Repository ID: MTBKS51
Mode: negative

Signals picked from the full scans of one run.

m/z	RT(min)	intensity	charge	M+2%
163.042	4.28	6.1e0	-	-
161.050	4.29	4.7e1	-	-
405.166	4.29	2.5e1	-	-
113.028	4.29	2.1e1	-	-
102.949	4.29	2.0e1	-	-
385.123	4.29	1.5e1	-	-
335.053	4.30	5.4e1	-	-
323.098	4.30	3.4e1	-	-
183.021	4.30	1.5e1	-	-
592.132	4.30	9.9e0	-	-
959.332	4.30	7.4e0	-	-
635.101	4.31	8.5e0	-	-
657.172	4.32	3.3e1	2	-
662.221	4.32	3.3e1	-	-
535.201	4.32	3.1e1	-	-
223.062	4.32	8.1e0	-	-
518.171	4.33	1.3e1	-	-
103.920	4.33	8.1e0	-	-
267.092	4.34	3.7e1	-	-
178.985	4.34	1.1e1	-	-
102.952	4.35	3.1e1	-	-
455.109	4.35	6.1e0	-	-
741.239	4.37	2.5e1	-	-
146.933	4.37	1.0e1	-	-
852.150	4.38	4.9e1	-	-
137.015	4.38	4.4e1	-	-
853.166	4.38	4.2e1	-	-
825.251	4.38	3.7e1	-	-
431.104	4.38	3.3e1	-	-
103.926	4.38	1.7e1	-	-
183.017	4.38	1.7e1	-	-
118.992	4.38	9.9e0	-	-
179.059	4.39	1.3e1	-	-
449.144	4.40	1.8e1	-	-
959.356	4.40	1.6e1	-	-
523.226	4.41	2.9e1	-	-
777.270	4.44	4.4e1	-	-
223.066	4.44	1.6e1	-	-
190.927	4.44	1.1e1	-	-
419.142	4.45	4.3e1	-	-
359.159	4.45	4.2e1	-	-
134.989	4.45	1.4e1	-	-
420.137	4.45	1.1e1	-	-
809.294	4.45	7.1e0	-	-
385.116	4.46	1.4e1	-	-
725.220	4.46	7.1e0	-	-
193.058	4.47	1.5e1	-	-
137.012	4.47	4.2e1	-	-
178.986	4.47	1.1e1	-	-
866.258	4.48	1.2e1	-	-
634.266	4.48	8.3e0	-	-
593.166	4.49	1.3e1	-	-
162.988	4.50	1.3e1	-	-
358.031	4.52	5.0e1	-	-
223.100	4.52	4.8e1	-	-
1026.296	4.52	3.2e1	-	-
777.280	4.52	2.8e1	-	-
692.927	4.52	1.8e1	-	-
102.954	4.52	1.6e1	-	-
1025.278	4.53	6.1e1	-	-
529.982	4.53	4.1e1	-	-
532.984	4.53	3.9e1	-	-
557.033	4.53	3.4e1	-	-
1008.064	4.54	5.1e1	-	-
514.202	4.54	2.6e1	-	-
117.933	4.54	1.1e1	-	-
741.230	4.55	2.0e1	-	-
103.924	4.55	8.1e0	-	-
473.167	4.57	3.6e1	-	-
487.110	4.57	2.1e1	-	-
137.013	4.58	4.5e1	-	-
486.117	4.58	2.8e1	-	-
512.061	4.58	2.6e1	-	-
591.172	4.58	1.8e1	-	-
183.019	4.60	1.7e1	-	-
674.083	4.61	3.1e1	-	-
134.991	4.61	1.6e1	-	-
727.220	4.61	9.1e0	-	-
645.156	4.62	6.2e1	-	-
630.071	4.62	6.2e1	1	-
693.117	4.62	3.5e1	-	-
647.144	4.62	2.8e1	-	-
777.005	4.62	2.0e1	-	-
725.066	4.63	2.6e1	-	-
861.337	4.63	2.5e1	-	-
748.013	4.63	2.1e1	-	-
744.063	4.63	1.4e1	-	-
862.356	4.63	1.1e1	-	-
383.176	4.63	1.8e1	-	-
973.356	4.63	1.5e1	-	-
907.337	4.64	4.9e1	-	-
991.390	4.64	2.5e1	-	-
908.355	4.64	1.9e1	-	-
777.292	4.64	1.4e1	-	-
959.378	4.65	3.4e1	-	-
1007.391	4.65	1.1e1	-	-
909.334	4.67	9.1e0	-	-
100.935	4.67	6.7e0	-	-
618.108	4.68	5.9e1	-	-
173.874	4.69	1.0e1	-	-
753.216	4.69	2.9e1	-	-
609.168	4.69	2.1e1	-	-
575.131	4.69	2.0e1	-	-
811.297	4.69	1.3e1	-	-
953.331	4.69	6.1e0	-	-
718.271	4.70	2.4e1	-	-
146.940	4.70	1.4e1	-	-
737.066	4.70	9.1e0	-	-
653.216	4.71	1.5e1	-	-
145.938	4.71	1.0e1	-	-
399.176	4.72	1.4e1	-	-
510.197	4.73	2.3e1	-	-
115.924	4.73	1.5e1	-	-
117.930	4.73	1.2e1	-	-
772.234	4.74	2.6e1	-	-
358.028	4.74	1.0e1	-	-
454.028	4.74	5.5e1	-	-
145.934	4.74	9.1e0	-	-
787.197	4.74	6.1e0	-	-
397.160	4.75	4.2e1	-	-
161.047	4.75	1.0e1	-	-
718.296	4.78	3.4e1	1	-
977.304	4.78	2.2e1	1	-
855.337	4.79	3.3e1	-	-
117.933	4.79	1.2e1	-	-
137.013	4.80	4.5e1	-	-
101.030	4.80	1.4e1	-	-
385.157	4.80	5.2e1	-	-
371.122	4.80	3.3e1	-	-
179.058	4.80	2.7e1	-	-
539.355	4.80	1.8e1	-	-
465.162	4.80	1.2e1	-	-
341.109	4.81	5.0e1	-	-
635.203	4.81	2.9e1	-	-
174.878	4.81	8.1e0	-	-
225.122	4.82	3.8e1	-	-
919.315	4.82	9.1e0	-	-
665.172	4.83	4.5e1	-	-
584.145	4.84	2.5e1	-	-
345.117	4.84	2.3e1	-	-
134.991	4.84	1.5e1	-	-
761.288	4.84	1.4e1	-	-
965.351	4.85	6.2e1	-	-
446.057	4.85	1.6e1	-	-
103.923	4.86	1.3e1	-	-
565.201	4.87	4.9e1	-	-
981.340	4.87	3.1e1	-	-
253.062	4.89	4.6e1	-	-
834.017	4.89	1.9e1	-	-
389.138	4.90	5.3e1	-	-
505.138	4.90	4.8e1	-	-
1077.166	4.90	6.3e1	-	-
1126.076	4.90	5.3e1	1	-
1465.163	4.90	5.0e1	1	-
193.054	4.90	4.7e1	-	-
650.181	4.90	4.5e1	1	-
371.070	4.90	3.9e1	-	-
741.076	4.90	3.5e1	-	-
1464.136	4.90	2.0e1	-	-
121.034	4.90	1.8e1	-	-
1087.137	4.90	1.8e1	-	-
153.058	4.90	1.7e1	-	-
207.033	4.91	6.0e1	-	-
738.072	4.91	5.2e1	-	-
747.064	4.91	4.7e1	-	-
780.062	4.91	4.7e1	1	-
437.007	4.91	4.6e1	-	-
137.016	4.91	4.2e1	-	-
1807.251	4.91	4.0e1	-	-
342.121	4.91	3.9e1	-	-
447.136	4.91	2.8e1	-	-
1093.345	4.91	2.2e1	-	-
757.067	4.91	1.9e1	-	-
121.031	4.91	1.5e1	-	-
238.059	4.92	5.2e1	-	-
764.046	4.92	3.7e1	-	-
342.115	4.92	3.4e1	-	-
463.944	4.92	3.4e1	-	-
429.122	4.92	3.1e1	-	-
203.077	4.92	2.7e1	-	-
693.142	4.92	2.5e1	-	-
823.306	4.93	4.8e1	-	-
151.046	4.93	3.9e1	-	-
832.008	4.93	3.3e1	-	-
433.113	4.93	3.0e1	-	-
777.073	4.93	2.6e1	-	-
394.007	4.93	2.1e1	-	-
772.049	4.93	2.1e1	-	-
710.141	4.93	1.9e1	-	-
479.121	4.93	1.6e1	-	-
403.122	4.93	1.2e1	-	-
768.049	4.94	5.3e1	-	-
824.319	4.94	2.3e1	-	-
351.024	4.95	4.2e1	-	-
489.966	4.95	2.5e1	-	-
117.929	4.95	7.1e0	-	-
577.158	4.96	3.6e1	-	-
763.285	4.96	3.6e1	-	-
653.181	4.96	3.1e1	-	-
183.015	4.97	1.3e1	-	-
